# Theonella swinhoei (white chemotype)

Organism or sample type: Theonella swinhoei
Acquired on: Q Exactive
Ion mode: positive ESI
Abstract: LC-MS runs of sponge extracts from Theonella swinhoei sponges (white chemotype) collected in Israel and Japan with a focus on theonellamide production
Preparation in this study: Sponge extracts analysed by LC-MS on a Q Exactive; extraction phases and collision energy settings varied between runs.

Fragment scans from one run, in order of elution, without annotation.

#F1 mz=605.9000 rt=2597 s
> {175.1330, 32}
> {217.1047, 16}
> {222.9913, 15}
> {227.2004, 63}
> {233.1744, 16}
> {241.0017, 22}
> {312.3258, 43}
> {335.1161, 46}
> {353.1269, 100}
> {354.1305, 18}
> {371.0071, 13}
> {483.1322, 24}
> {563.3766, 13}
> {595.2573, 17}

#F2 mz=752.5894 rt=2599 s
> {57.0343, 2}
> {57.0706, 2}
> {59.0499, 12}
> {71.0863, 2}
> {81.0705, 1}
> {87.0446, 2}
> {89.0602, 1}
> {95.0861, 2}
> {115.0757, 2}
> {117.0912, 2}
> {199.1692, 8}
> {227.2004, 100}
> {228.2038, 15}
> {255.2316, 8}

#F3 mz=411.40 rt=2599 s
> {149.0233, 21}
> {149.1322, 1}
> {150.0267, 10}
> {151.0285, 1}
> {167.0338, 2}
> {171.0052, 16}
> {189.0158, 28}
> {301.1406, 100}
> {311.1885, 1}
> {312.3247, 3}
> {339.2192, 2}
> {353.1251, 2}
> {409.1827, 3}

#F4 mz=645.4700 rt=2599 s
> {253.1407, 100}
> {254.1440, 18}
> {291.1143, 10}
> {301.1403, 18}
> {312.3259, 18}
> {334.3076, 43}
> {335.3119, 10}
> {347.1762, 35}
> {385.2285, 15}
> {413.2658, 76}
> {414.2689, 26}
> {441.2912, 86}
> {591.3951, 27}
> {643.4544, 11}

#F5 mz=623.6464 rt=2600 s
> {57.0344, 5}
> {57.0707, 2}
> {59.0500, 24}
> {71.0863, 2}
> {87.0447, 4}
> {89.0603, 2}
> {99.0810, 2}
> {115.0757, 2}
> {117.0913, 4}
> {227.2004, 11}
> {228.2040, 2}
> {312.3258, 100}
> {313.3290, 23}
> {314.3318, 2}

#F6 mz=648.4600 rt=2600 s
> {233.1745, 1}
> {291.1144, 1}
> {312.3256, 100}
> {313.3287, 17}
> {347.1763, 4}
> {385.2282, 2}
> {441.2913, 8}
> {442.2949, 3}
> {591.3954, 2}
> {592.4005, 1}
> {648.4612, 16}

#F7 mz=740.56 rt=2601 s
> {157.1225, 23}
> {175.1330, 62}
> {227.2007, 26}
> {233.1747, 32}
> {299.0616, 100}
> {312.3260, 82}
> {344.9760, 24}
> {359.0279, 45}
> {413.2663, 74}
> {563.3763, 27}
> {621.4180, 23}
> {679.4608, 25}
> {737.5027, 24}
> {738.5103, 26}

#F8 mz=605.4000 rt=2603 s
> {175.1330, 30}
> {217.1047, 16}
> {222.9913, 17}
> {227.2004, 52}
> {233.1746, 16}
> {241.0020, 22}
> {312.3258, 57}
> {335.1162, 45}
> {353.1269, 100}
> {354.1302, 17}
> {371.0072, 15}
> {413.2657, 14}
> {483.1318, 23}
> {595.2575, 19}

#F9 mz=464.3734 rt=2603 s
> {57.0707, 15}
> {59.0500, 10}
> {69.0706, 4}
> {71.0863, 17}
> {74.0608, 10}
> {74.0971, 100}
> {75.1004, 4}
> {76.0764, 4}
> {81.0705, 4}
> {85.1018, 4}
> {89.0603, 9}
> {95.0860, 4}
> {149.0234, 14}
> {199.1692, 4}

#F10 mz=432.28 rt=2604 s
> {133.0860, 100}
> {149.0232, 71}
> {177.1122, 28}
> {241.0017, 9}
> {303.1830, 17}
> {311.2940, 87}
> {312.2956, 18}
> {313.2014, 15}
> {328.1788, 20}
> {329.1776, 23}
> {331.2151, 11}
> {341.2335, 10}
> {353.1261, 35}
> {413.2672, 18}

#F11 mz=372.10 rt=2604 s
> {111.0444, 77}
> {129.0547, 100}
> {130.0581, 7}
> {147.0652, 18}
> {268.2630, 11}
> {268.9776, 11}
> {285.0093, 90}
> {286.0096, 27}
> {287.0069, 18}
> {299.0613, 8}
> {312.3256, 11}
> {313.2043, 5}
> {355.0695, 16}
> {356.0702, 6}

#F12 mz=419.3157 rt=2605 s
> {57.0707, 48}
> {69.0706, 2}
> {71.0863, 88}
> {72.0895, 5}
> {81.0705, 3}
> {85.1018, 43}
> {86.1048, 3}
> {89.0603, 5}
> {95.0859, 3}
> {149.0233, 100}
> {150.0266, 9}
> {222.9914, 3}
> {241.0019, 3}
> {353.1273, 2}

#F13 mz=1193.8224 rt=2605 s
> {89.0602, 1}
> {95.0860, 2}
> {109.1016, 1}
> {113.0600, 1}
> {149.0233, 9}
> {150.0265, 2}
> {171.0052, 10}
> {189.0159, 13}
> {301.1407, 42}
> {302.1440, 7}
> {353.1274, 1}
> {413.2658, 100}
> {414.2691, 25}
> {415.2721, 3}

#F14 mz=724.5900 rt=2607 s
> {199.1698, 2}
> {227.2002, 3}
> {233.1745, 2}
> {301.1406, 20}
> {302.1439, 4}
> {312.3255, 3}
> {413.2658, 100}
> {414.2691, 30}
> {415.2721, 4}
> {447.2920, 2}
> {505.3337, 2}
> {563.3781, 3}
> {621.4197, 2}
> {679.4598, 2}

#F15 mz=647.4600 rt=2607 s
> {189.1640, 1}
> {233.1739, 2}
> {291.1136, 3}
> {312.3257, 100}
> {334.3073, 3}
> {347.1768, 9}
> {348.1810, 2}
> {385.2289, 3}
> {413.2659, 2}
> {441.2915, 19}
> {442.2952, 6}
> {591.3949, 4}
> {592.4009, 2}
> {647.4586, 68}

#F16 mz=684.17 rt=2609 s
> {149.0234, 13}
> {157.1223, 5}
> {175.1329, 13}
> {233.1747, 6}
> {301.1408, 8}
> {312.3258, 100}
> {313.3290, 30}
> {335.1159, 6}
> {353.1270, 11}
> {413.2658, 25}
> {414.2692, 8}
> {447.2933, 5}
> {563.3767, 5}
> {679.4594, 6}

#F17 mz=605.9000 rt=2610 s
> {175.1329, 36}
> {217.1045, 15}
> {222.9912, 16}
> {227.2003, 57}
> {233.1745, 16}
> {241.0017, 22}
> {312.3257, 52}
> {335.1163, 46}
> {353.1267, 100}
> {354.1302, 20}
> {371.0068, 16}
> {483.1324, 22}
> {563.3762, 12}
> {595.2552, 17}

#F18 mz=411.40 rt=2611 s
> {123.1174, 1}
> {135.1171, 1}
> {149.0233, 19}
> {149.1324, 1}
> {150.0268, 9}
> {167.0338, 1}
> {171.0052, 17}
> {189.0158, 28}
> {301.1407, 100}
> {311.1900, 1}
> {312.3255, 1}
> {353.1249, 2}
> {409.1826, 3}
> {411.4017, 1}

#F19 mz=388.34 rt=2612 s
> {111.0444, 54}
> {112.0477, 4}
> {129.0547, 100}
> {130.0581, 7}
> {133.0859, 12}
> {147.0651, 28}
> {149.0233, 5}
> {227.2002, 4}
> {285.0092, 16}
> {286.0099, 4}
> {353.1265, 4}
> {355.0693, 14}
> {356.0700, 5}
> {357.0671, 4}

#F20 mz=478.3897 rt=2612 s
> {57.0707, 17}
> {59.0499, 10}
> {69.0706, 6}
> {71.0863, 18}
> {81.0705, 5}
> {83.0861, 5}
> {85.1018, 4}
> {88.0763, 7}
> {88.1126, 100}
> {89.0602, 19}
> {89.1159, 6}
> {95.0861, 6}
> {133.0860, 5}
> {149.0233, 24}

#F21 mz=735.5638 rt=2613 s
> {57.0343, 4}
> {57.0707, 4}
> {59.0499, 22}
> {71.0862, 3}
> {81.0704, 2}
> {87.0446, 4}
> {95.0861, 3}
> {115.0757, 2}
> {117.0912, 3}
> {149.0233, 3}
> {199.1691, 5}
> {227.2003, 100}
> {228.2038, 16}
> {255.2316, 5}

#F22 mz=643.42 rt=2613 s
> {211.0941, 5}
> {233.1742, 6}
> {253.1407, 100}
> {254.1439, 15}
> {283.2625, 4}
> {301.1406, 17}
> {312.3258, 12}
> {313.3293, 4}
> {334.3073, 15}
> {413.2657, 81}
> {414.2692, 25}
> {447.2921, 4}
> {621.4200, 4}
> {641.4351, 8}

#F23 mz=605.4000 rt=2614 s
> {175.1330, 33}
> {217.1045, 13}
> {222.9914, 15}
> {227.2004, 67}
> {233.1745, 17}
> {241.0018, 20}
> {312.3257, 50}
> {335.1163, 48}
> {353.1267, 100}
> {354.1306, 18}
> {371.0073, 16}
> {413.2664, 15}
> {483.1325, 23}
> {595.2574, 20}

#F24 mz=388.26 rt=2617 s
> {111.0444, 51}
> {129.0547, 100}
> {130.0580, 8}
> {133.0860, 13}
> {147.0651, 30}
> {149.0233, 8}
> {285.0093, 42}
> {286.0096, 12}
> {287.0069, 7}
> {299.0612, 8}
> {312.3260, 9}
> {355.0696, 40}
> {356.0702, 14}
> {357.0679, 10}

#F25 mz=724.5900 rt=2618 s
> {227.2003, 3}
> {233.1749, 2}
> {301.1406, 21}
> {302.1440, 4}
> {312.3261, 3}
> {334.3080, 2}
> {413.2658, 100}
> {414.2690, 30}
> {415.2732, 4}
> {447.2926, 2}
> {505.3327, 1}
> {563.3760, 2}
> {621.4173, 2}
> {679.4575, 2}

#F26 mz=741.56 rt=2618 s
> {233.1748, 12}
> {299.0617, 23}
> {301.1408, 20}
> {312.3259, 22}
> {313.3285, 10}
> {359.0279, 10}
> {413.2660, 100}
> {414.2691, 10}
> {447.2939, 6}
> {505.3340, 7}
> {563.3781, 7}
> {621.4172, 9}
> {679.4591, 8}
> {737.5031, 9}

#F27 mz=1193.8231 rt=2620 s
> {89.0603, 2}
> {95.0862, 2}
> {113.0601, 2}
> {149.0233, 13}
> {150.0268, 3}
> {171.0052, 9}
> {189.0159, 13}
> {241.0018, 1}
> {301.1407, 46}
> {302.1441, 7}
> {353.1270, 2}
> {413.2659, 100}
> {414.2691, 25}
> {415.2716, 2}

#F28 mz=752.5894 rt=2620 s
> {57.0343, 4}
> {57.0706, 3}
> {59.0499, 20}
> {71.0862, 3}
> {87.0446, 3}
> {89.0602, 2}
> {95.0860, 2}
> {115.0756, 2}
> {117.0912, 4}
> {149.0232, 4}
> {199.1691, 11}
> {227.2002, 100}
> {228.2036, 14}
> {255.2314, 10}

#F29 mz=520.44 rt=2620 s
> {149.0234, 77}
> {195.0839, 63}
> {235.0084, 25}
> {235.9769, 47}
> {253.0196, 30}
> {299.0615, 83}
> {300.0625, 24}
> {312.3260, 30}
> {335.1168, 28}
> {344.9761, 19}
> {353.1267, 44}
> {389.1601, 100}
> {390.1632, 37}
> {413.2661, 41}

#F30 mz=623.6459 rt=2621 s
> {57.0344, 5}
> {57.0707, 2}
> {59.0500, 24}
> {71.0863, 3}
> {87.0447, 4}
> {89.0603, 2}
> {115.0755, 2}
> {117.0914, 4}
> {149.0233, 2}
> {227.2004, 13}
> {228.2041, 3}
> {312.3257, 100}
> {313.3290, 25}
> {314.3320, 2}

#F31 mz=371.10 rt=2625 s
> {111.0444, 73}
> {112.0477, 5}
> {129.0547, 100}
> {130.0579, 8}
> {147.0651, 16}
> {268.2631, 10}
> {268.9776, 11}
> {285.0093, 93}
> {286.0096, 25}
> {287.0069, 14}
> {299.0610, 8}
> {312.3255, 14}
> {355.0694, 18}
> {356.0694, 7}

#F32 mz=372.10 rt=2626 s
> {111.0443, 73}
> {112.0477, 6}
> {129.0546, 100}
> {130.0579, 8}
> {147.0650, 17}
> {268.2628, 10}
> {268.9774, 11}
> {285.0091, 90}
> {286.0094, 25}
> {287.0066, 18}
> {299.0609, 8}
> {312.3254, 15}
> {355.0694, 15}
> {356.0703, 6}

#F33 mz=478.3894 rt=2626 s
> {57.0707, 13}
> {59.0500, 9}
> {69.0706, 5}
> {71.0863, 14}
> {81.0705, 4}
> {83.0862, 4}
> {88.0763, 6}
> {88.1127, 100}
> {89.0603, 24}
> {89.1158, 5}
> {95.0860, 5}
> {133.0860, 7}
> {149.0233, 14}
> {312.3258, 4}

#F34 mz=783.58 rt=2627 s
> {233.1747, 2}
> {281.1717, 3}
> {301.1406, 10}
> {302.1443, 2}
> {312.3254, 6}
> {353.1266, 2}
> {393.2971, 100}
> {394.3005, 27}
> {395.3044, 4}
> {413.2658, 50}
> {414.2691, 14}
> {415.2737, 1}
> {563.3724, 2}
> {737.5020, 1}

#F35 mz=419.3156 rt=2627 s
> {57.0707, 46}
> {69.0707, 3}
> {71.0863, 83}
> {72.0895, 5}
> {81.0704, 3}
> {85.1018, 43}
> {86.1051, 3}
> {89.0603, 4}
> {95.0858, 3}
> {105.0342, 3}
> {149.0233, 100}
> {150.0267, 9}
> {222.9907, 3}
> {241.0022, 3}

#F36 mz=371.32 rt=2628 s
> {111.0444, 70}
> {112.0478, 5}
> {129.0547, 100}
> {130.0581, 6}
> {147.0651, 17}
> {268.2633, 11}
> {268.9777, 9}
> {285.0094, 78}
> {286.0097, 23}
> {287.0067, 13}
> {299.0616, 7}
> {312.3257, 11}
> {355.0697, 13}
> {356.0698, 5}

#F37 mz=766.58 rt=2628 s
> {227.2004, 72}
> {233.1747, 63}
> {307.2635, 30}
> {312.3258, 100}
> {313.3294, 30}
> {353.1268, 31}
> {374.3028, 77}
> {375.3056, 28}
> {376.3186, 82}
> {393.2972, 54}
> {394.3006, 46}
> {413.2661, 53}
> {637.3923, 27}
> {753.4755, 39}

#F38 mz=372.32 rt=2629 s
> {111.0444, 76}
> {112.0477, 6}
> {129.0547, 100}
> {130.0580, 8}
> {147.0651, 17}
> {268.2632, 9}
> {268.9775, 11}
> {285.0093, 83}
> {286.0096, 25}
> {287.0067, 17}
> {299.0611, 8}
> {312.3257, 14}
> {313.3287, 6}
> {355.0700, 13}

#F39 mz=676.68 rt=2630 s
> {191.1792, 6}
> {205.1949, 6}
> {233.1746, 9}
> {254.2473, 6}
> {303.3043, 53}
> {304.3074, 15}
> {312.3259, 18}
> {321.3148, 57}
> {322.3177, 14}
> {338.3413, 100}
> {339.3446, 30}
> {340.3556, 12}
> {393.2978, 9}
> {621.4173, 7}

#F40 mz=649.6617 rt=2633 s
> {57.0344, 6}
> {57.0707, 4}
> {59.0500, 29}
> {71.0862, 2}
> {87.0446, 5}
> {99.0810, 2}
> {115.0757, 3}
> {117.0913, 5}
> {147.1168, 2}
> {291.1140, 2}
> {312.3257, 100}
> {313.3289, 23}
> {314.3314, 2}
> {347.1766, 2}

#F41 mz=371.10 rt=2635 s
> {111.0444, 73}
> {112.0479, 5}
> {129.0547, 100}
> {130.0580, 7}
> {147.0651, 15}
> {268.2631, 10}
> {268.9778, 10}
> {285.0093, 83}
> {286.0096, 21}
> {287.0065, 16}
> {299.0615, 6}
> {312.3262, 6}
> {355.0695, 16}
> {356.0700, 6}

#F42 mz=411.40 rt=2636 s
> {121.1014, 1}
> {149.0233, 24}
> {149.1323, 1}
> {150.0266, 13}
> {151.0285, 1}
> {167.0337, 2}
> {171.0052, 18}
> {189.0159, 28}
> {301.1407, 100}
> {312.3270, 1}
> {409.1811, 2}

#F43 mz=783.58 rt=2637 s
> {281.1723, 3}
> {301.1407, 9}
> {302.1430, 2}
> {312.3264, 2}
> {353.1282, 1}
> {389.2501, 1}
> {393.2971, 100}
> {394.3004, 26}
> {395.3027, 3}
> {413.2657, 48}
> {414.2689, 14}
> {415.2715, 2}

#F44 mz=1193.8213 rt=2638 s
> {95.0861, 1}
> {113.0600, 1}
> {149.0232, 9}
> {150.0265, 3}
> {167.0342, 1}
> {171.0051, 10}
> {189.0157, 14}
> {241.0017, 1}
> {301.1405, 45}
> {302.1438, 7}
> {353.1272, 2}
> {413.2656, 100}
> {414.2689, 25}
> {415.2715, 2}

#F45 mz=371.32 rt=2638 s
> {111.0444, 68}
> {112.0477, 5}
> {129.0547, 100}
> {130.0580, 7}
> {147.0651, 17}
> {268.2631, 10}
> {268.9775, 11}
> {285.0093, 83}
> {286.0096, 21}
> {287.0068, 13}
> {299.0614, 7}
> {313.2037, 4}
> {355.0695, 17}
> {356.0698, 6}

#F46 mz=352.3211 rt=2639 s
> {57.0707, 63}
> {67.0550, 51}
> {69.0706, 45}
> {71.0863, 53}
> {81.0705, 95}
> {83.0861, 44}
> {89.0603, 23}
> {95.0861, 100}
> {97.1017, 34}
> {109.1015, 58}
> {121.1014, 19}
> {123.1171, 28}
> {135.1169, 18}
> {311.1888, 29}

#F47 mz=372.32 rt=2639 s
> {111.0444, 72}
> {112.0478, 5}
> {129.0547, 100}
> {130.0580, 7}
> {147.0651, 17}
> {268.2632, 9}
> {268.9774, 8}
> {285.0093, 69}
> {286.0098, 21}
> {287.0069, 14}
> {299.0613, 6}
> {343.0805, 4}
> {355.0692, 12}
> {356.0692, 5}

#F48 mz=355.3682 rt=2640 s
> {57.0707, 75}
> {67.0549, 29}
> {69.0706, 86}
> {71.0862, 65}
> {81.0704, 64}
> {83.0861, 100}
> {85.1017, 32}
> {95.0860, 70}
> {97.1016, 89}
> {109.1015, 44}
> {111.1171, 42}
> {121.1013, 41}
> {135.1168, 44}
> {149.1324, 31}

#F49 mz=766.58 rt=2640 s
> {227.2002, 48}
> {233.1745, 39}
> {307.2628, 29}
> {338.3400, 23}
> {353.1270, 24}
> {374.3031, 100}
> {375.3059, 38}
> {376.3188, 91}
> {377.3220, 31}
> {391.3340, 19}
> {393.2971, 53}
> {394.3008, 52}
> {413.2658, 50}
> {695.4355, 19}

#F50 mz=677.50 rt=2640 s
> {191.1793, 7}
> {205.1946, 7}
> {219.2104, 6}
> {233.1740, 13}
> {254.2466, 7}
> {303.3041, 55}
> {304.3077, 20}
> {312.3249, 6}
> {321.3145, 60}
> {322.3184, 18}
> {338.3413, 100}
> {339.3441, 31}
> {340.3566, 15}
> {393.2968, 15}

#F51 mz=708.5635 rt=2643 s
> {57.0343, 2}
> {57.0707, 3}
> {59.0499, 13}
> {71.0863, 3}
> {87.0447, 2}
> {95.0860, 2}
> {111.0443, 2}
> {117.0913, 2}
> {129.0548, 4}
> {199.1692, 8}
> {227.2004, 100}
> {228.2038, 16}
> {229.2061, 1}
> {255.2316, 8}

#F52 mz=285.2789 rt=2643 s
> {55.0551, 11}
> {57.0707, 100}
> {69.0706, 26}
> {71.0863, 75}
> {81.0705, 13}
> {83.0862, 25}
> {85.1018, 37}
> {89.0603, 10}
> {95.0861, 14}
> {97.1017, 16}
> {109.1015, 11}
> {111.0444, 15}
> {113.0601, 14}
> {257.2473, 17}

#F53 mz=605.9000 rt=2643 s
> {175.1329, 48}
> {217.1046, 20}
> {222.9911, 16}
> {233.1742, 19}
> {241.0018, 21}
> {335.1160, 42}
> {353.1268, 100}
> {354.1304, 19}
> {371.0073, 16}
> {413.2661, 16}
> {447.2927, 15}
> {483.1321, 17}
> {563.3769, 14}
> {595.2574, 15}

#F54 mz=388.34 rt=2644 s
> {111.0444, 55}
> {112.0477, 4}
> {129.0547, 100}
> {130.0580, 7}
> {133.0860, 13}
> {147.0651, 26}
> {149.0233, 3}
> {177.1123, 3}
> {285.0093, 17}
> {286.0096, 5}
> {353.1263, 4}
> {355.0694, 18}
> {356.0701, 6}
> {357.0671, 4}

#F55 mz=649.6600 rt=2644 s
> {233.1747, 3}
> {291.1137, 2}
> {310.3109, 2}
> {312.3257, 100}
> {313.3290, 23}
> {314.3327, 2}
> {338.3418, 2}
> {347.1768, 5}
> {385.2290, 2}
> {441.2916, 9}
> {442.2946, 5}
> {591.3956, 3}
> {621.4164, 2}
> {647.4586, 32}

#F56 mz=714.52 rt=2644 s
> {227.2005, 3}
> {233.1744, 3}
> {283.2616, 1}
> {309.2778, 1}
> {326.3415, 1}
> {335.1144, 1}
> {353.1256, 2}
> {413.2661, 4}
> {414.2690, 2}
> {505.3350, 1}
> {563.3770, 1}
> {621.4210, 1}
> {679.4634, 1}
> {714.5200, 100}

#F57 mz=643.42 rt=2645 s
> {211.0940, 5}
> {233.1744, 7}
> {253.1407, 100}
> {254.1441, 15}
> {301.1407, 17}
> {360.3228, 4}
> {413.2657, 82}
> {414.2690, 25}
> {415.2732, 4}
> {447.2921, 4}
> {505.3343, 4}
> {563.3762, 5}
> {621.4175, 5}
> {641.4338, 5}

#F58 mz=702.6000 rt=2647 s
> {149.0234, 43}
> {150.0267, 4}
> {167.0340, 5}
> {175.1330, 5}
> {233.1747, 3}
> {285.0092, 2}
> {312.3258, 100}
> {313.3290, 23}
> {355.0694, 2}
> {359.0276, 2}
> {393.2972, 3}
> {413.2667, 2}
> {621.4163, 2}
> {679.4601, 2}

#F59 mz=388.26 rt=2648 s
> {111.0444, 54}
> {112.0477, 4}
> {129.0547, 100}
> {130.0580, 7}
> {133.0859, 11}
> {147.0651, 27}
> {177.1122, 2}
> {285.0094, 14}
> {286.0096, 4}
> {287.0068, 2}
> {353.1266, 3}
> {355.0694, 12}
> {356.0697, 4}
> {357.0671, 3}

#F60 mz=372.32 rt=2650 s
> {111.0444, 71}
> {112.0477, 5}
> {129.0547, 100}
> {130.0580, 8}
> {147.0651, 15}
> {268.2631, 11}
> {268.9775, 10}
> {285.0093, 82}
> {286.0094, 26}
> {287.0068, 16}
> {299.0617, 7}
> {313.2051, 5}
> {355.0696, 14}
> {356.0701, 7}

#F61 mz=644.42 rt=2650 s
> {211.0941, 5}
> {233.1745, 8}
> {253.1408, 100}
> {254.1440, 17}
> {301.1406, 18}
> {313.2009, 3}
> {389.2528, 4}
> {413.2659, 84}
> {414.2689, 26}
> {415.2726, 5}
> {447.2926, 6}
> {505.3334, 6}
> {563.3760, 4}
> {621.4187, 5}

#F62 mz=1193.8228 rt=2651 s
> {89.0601, 1}
> {95.0859, 1}
> {113.0600, 1}
> {149.0233, 11}
> {150.0267, 3}
> {167.0343, 1}
> {171.0052, 10}
> {189.0157, 13}
> {301.1407, 45}
> {302.1441, 7}
> {353.1278, 2}
> {413.2659, 100}
> {414.2692, 25}
> {415.2722, 2}

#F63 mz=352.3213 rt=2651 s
> {57.0707, 57}
> {67.0550, 55}
> {69.0706, 51}
> {71.0863, 51}
> {81.0705, 100}
> {83.0861, 49}
> {95.0860, 100}
> {97.1016, 39}
> {107.0859, 20}
> {109.1016, 64}
> {121.1014, 26}
> {123.1170, 34}
> {135.1169, 21}
> {311.1888, 25}

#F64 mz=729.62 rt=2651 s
> {233.1748, 15}
> {279.1584, 9}
> {312.3247, 14}
> {353.1282, 8}
> {393.2967, 100}
> {394.3012, 22}
> {413.2654, 16}

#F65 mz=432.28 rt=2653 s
> {133.0861, 100}
> {149.0234, 54}
> {177.1127, 23}
> {241.0024, 7}
> {303.1847, 6}
> {311.2942, 57}
> {312.2973, 7}
> {313.2050, 14}
> {329.1762, 14}
> {331.2136, 8}
> {341.2352, 6}
> {353.1261, 18}
> {413.2644, 16}
> {417.0994, 6}

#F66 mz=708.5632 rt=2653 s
> {57.0343, 2}
> {57.0707, 2}
> {59.0500, 10}
> {71.0862, 2}
> {87.0447, 2}
> {95.0860, 2}
> {111.0445, 1}
> {117.0912, 2}
> {129.0549, 3}
> {199.1692, 5}
> {227.2005, 100}
> {228.2039, 16}
> {229.2063, 1}
> {255.2316, 4}

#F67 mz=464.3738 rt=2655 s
> {57.0707, 13}
> {59.0499, 12}
> {69.0706, 3}
> {71.0863, 14}
> {73.0475, 3}
> {74.0971, 100}
> {75.1004, 5}
> {81.0705, 3}
> {83.0861, 3}
> {85.1018, 3}
> {89.0603, 6}
> {95.0860, 4}
> {105.0338, 3}
> {149.0233, 10}

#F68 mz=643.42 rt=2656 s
> {211.0941, 5}
> {233.1745, 5}
> {253.1408, 100}
> {254.1441, 14}
> {283.2624, 4}
> {301.1407, 16}
> {360.3233, 4}
> {413.2658, 81}
> {414.2691, 24}
> {447.2918, 4}
> {505.3347, 4}
> {563.3790, 4}
> {621.4193, 4}
> {641.4361, 7}

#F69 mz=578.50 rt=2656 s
> {175.1330, 5}
> {222.9913, 3}
> {227.2004, 100}
> {228.2037, 17}
> {233.1741, 3}
> {241.0016, 3}
> {313.2035, 2}
> {335.1162, 6}
> {339.2193, 2}
> {353.1268, 10}
> {354.1302, 2}
> {447.2933, 1}
> {505.3345, 2}
> {563.3784, 2}

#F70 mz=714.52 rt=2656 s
> {227.2004, 3}
> {233.1744, 3}
> {325.2720, 1}
> {326.3420, 2}
> {335.1165, 1}
> {353.1267, 2}
> {413.2661, 5}
> {414.2683, 2}
> {505.3344, 1}
> {563.3773, 1}
> {621.4160, 2}
> {679.4573, 1}
> {695.4273, 1}
> {714.5198, 100}

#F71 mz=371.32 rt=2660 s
> {111.0444, 63}
> {129.0547, 93}
> {130.0580, 6}
> {147.0651, 16}
> {266.9984, 5}
> {268.2629, 7}
> {268.9775, 12}
> {285.0094, 100}
> {286.0096, 28}
> {287.0069, 17}
> {299.0612, 9}
> {313.2042, 5}
> {355.0695, 19}
> {356.0700, 8}

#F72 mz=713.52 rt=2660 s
> {227.2003, 2}
> {228.2039, 2}
> {229.2068, 1}
> {233.1745, 2}
> {241.0017, 1}
> {283.2614, 1}
> {301.1403, 1}
> {307.2630, 1}
> {335.1156, 1}
> {341.2379, 1}
> {353.1259, 1}
> {413.2657, 4}
> {414.2681, 1}
> {713.5170, 100}

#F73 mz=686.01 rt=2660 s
> {233.1746, 36}
> {241.0017, 17}
> {297.2402, 18}
> {301.1411, 28}
> {335.1166, 24}
> {353.1270, 41}
> {359.0282, 20}
> {413.2657, 100}
> {414.2690, 51}
> {447.2928, 17}
> {505.3358, 19}
> {563.3762, 18}
> {621.4175, 21}
> {679.4595, 24}

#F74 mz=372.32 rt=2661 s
> {111.0444, 68}
> {112.0477, 5}
> {129.0547, 100}
> {130.0580, 8}
> {147.0651, 17}
> {268.2632, 9}
> {268.9773, 10}
> {285.0093, 79}
> {286.0097, 23}
> {287.0067, 18}
> {299.0615, 7}
> {355.0695, 13}
> {356.0699, 6}
> {357.0668, 4}

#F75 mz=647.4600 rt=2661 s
> {227.2005, 50}
> {228.2039, 8}
> {233.1746, 4}
> {291.1146, 4}
> {310.3107, 3}
> {312.3257, 22}
> {338.3416, 3}
> {347.1769, 12}
> {385.2285, 4}
> {441.2914, 26}
> {442.2949, 9}
> {591.3958, 7}
> {592.3996, 3}
> {647.4586, 100}

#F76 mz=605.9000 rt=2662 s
> {175.1329, 42}
> {222.9911, 18}
> {233.1740, 19}
> {241.0015, 18}
> {335.1163, 44}
> {353.1267, 100}
> {354.1298, 18}
> {371.0067, 15}
> {413.2650, 14}
> {429.2323, 28}
> {483.1321, 23}
> {505.3358, 15}
> {563.3768, 15}
> {595.2560, 14}

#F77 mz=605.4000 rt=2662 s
> {175.1329, 37}
> {213.1462, 13}
> {222.9913, 16}
> {233.1745, 17}
> {241.0016, 20}
> {335.1160, 44}
> {353.1269, 100}
> {354.1301, 19}
> {371.0071, 14}
> {413.2656, 14}
> {429.2326, 26}
> {483.1325, 22}
> {563.3770, 15}
> {595.2570, 16}

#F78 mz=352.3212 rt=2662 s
> {57.0707, 52}
> {67.0550, 47}
> {69.0706, 44}
> {71.0863, 49}
> {81.0705, 83}
> {83.0861, 37}
> {89.0602, 22}
> {95.0860, 100}
> {97.1017, 29}
> {107.0859, 19}
> {109.1015, 56}
> {121.1014, 23}
> {123.1170, 28}
> {311.1888, 25}

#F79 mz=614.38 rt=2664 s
> {175.1330, 81}
> {227.2005, 36}
> {233.1746, 40}
> {263.0576, 45}
> {283.2628, 33}
> {291.0890, 38}
> {299.0613, 53}
> {319.0109, 100}
> {321.0066, 47}
> {344.9903, 87}
> {346.9859, 40}
> {413.2661, 38}
> {457.1155, 49}
> {612.4180, 40}

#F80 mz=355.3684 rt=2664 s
> {57.0707, 74}
> {69.0707, 90}
> {71.0863, 69}
> {81.0705, 64}
> {83.0862, 100}
> {85.1018, 32}
> {95.0861, 70}
> {97.1017, 92}
> {109.1016, 46}
> {111.1172, 44}
> {114.0917, 31}
> {121.1015, 44}
> {135.1170, 45}
> {149.1326, 30}

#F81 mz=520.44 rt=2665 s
> {149.0233, 92}
> {175.1329, 29}
> {195.0836, 56}
> {222.9913, 22}
> {235.0079, 24}
> {235.9768, 45}
> {253.0191, 29}
> {299.0614, 100}
> {300.0616, 31}
> {335.1167, 28}
> {353.1269, 47}
> {389.1599, 85}
> {390.1634, 26}
> {413.2664, 52}

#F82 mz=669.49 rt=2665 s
> {227.2003, 1}
> {228.2039, 2}
> {233.1744, 2}
> {283.2626, 5}
> {284.2665, 1}
> {285.0096, 2}
> {311.2938, 5}
> {355.0692, 3}
> {359.0279, 2}
> {413.2656, 5}
> {414.2689, 1}
> {447.2935, 1}
> {563.3769, 1}
> {669.4908, 100}

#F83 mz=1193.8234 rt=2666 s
> {89.0604, 2}
> {95.0860, 1}
> {113.0600, 1}
> {149.0233, 12}
> {150.0266, 3}
> {167.0339, 1}
> {171.0052, 10}
> {189.0158, 13}
> {301.1407, 43}
> {302.1438, 7}
> {353.1266, 1}
> {413.2658, 100}
> {414.2691, 24}
> {415.2709, 2}

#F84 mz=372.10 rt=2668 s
> {111.0443, 73}
> {112.0476, 6}
> {129.0547, 100}
> {130.0580, 8}
> {147.0651, 17}
> {268.2629, 10}
> {268.9775, 9}
> {285.0092, 72}
> {286.0094, 20}
> {287.0067, 14}
> {299.0615, 6}
> {313.2043, 6}
> {355.0693, 12}
> {356.0694, 6}

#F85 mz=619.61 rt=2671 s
> {264.2682, 29}
> {265.2515, 34}
> {282.2788, 89}
> {283.2864, 15}
> {284.2945, 62}
> {303.3042, 41}
> {321.3148, 52}
> {322.3178, 13}
> {338.3414, 100}
> {339.3448, 25}
> {353.1272, 13}
> {447.2924, 11}
> {505.3357, 13}
> {563.3784, 13}

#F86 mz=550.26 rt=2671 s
> {165.9711, 14}
> {175.1330, 19}
> {211.9765, 14}
> {221.9608, 100}
> {239.9714, 65}
> {241.0016, 14}
> {265.9622, 32}
> {266.9585, 79}
> {283.9605, 15}
> {288.0803, 18}
> {313.2039, 14}
> {335.1161, 30}
> {353.1269, 59}
> {356.1795, 29}

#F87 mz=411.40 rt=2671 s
> {123.1169, 1}
> {135.1171, 1}
> {149.0233, 19}
> {150.0266, 9}
> {171.0052, 17}
> {189.0158, 28}
> {301.1406, 100}
> {311.1894, 1}
> {353.1287, 1}
> {409.1825, 4}

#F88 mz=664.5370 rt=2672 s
> {57.0344, 3}
> {57.0707, 2}
> {59.0499, 16}
> {71.0863, 2}
> {81.0704, 1}
> {87.0446, 3}
> {95.0860, 1}
> {99.0809, 1}
> {115.0756, 2}
> {117.0912, 3}
> {227.2003, 100}
> {228.2037, 15}
> {229.2066, 1}

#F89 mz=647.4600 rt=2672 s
> {227.2004, 100}
> {228.2037, 16}
> {229.2057, 1}
> {233.1746, 1}
> {312.3255, 5}
> {338.3415, 1}
> {347.1760, 2}
> {441.2911, 5}
> {442.2950, 2}
> {591.3941, 1}
> {647.4581, 20}

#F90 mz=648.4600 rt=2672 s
> {227.2003, 100}
> {228.2037, 18}
> {229.2063, 2}
> {233.1749, 1}
> {291.1138, 1}
> {312.3255, 6}
> {313.3291, 1}
> {338.3409, 1}
> {347.1765, 3}
> {385.2285, 1}
> {441.2914, 6}
> {442.2937, 2}
> {591.3964, 2}
> {648.4615, 14}

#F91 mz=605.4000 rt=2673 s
> {175.1329, 25}
> {213.1463, 13}
> {222.9911, 12}
> {241.0017, 23}
> {335.1159, 42}
> {353.1267, 100}
> {354.1301, 19}
> {371.0070, 16}
> {413.2654, 17}
> {429.2323, 27}
> {465.2523, 10}
> {483.1314, 22}
> {577.3792, 11}
> {595.2593, 17}
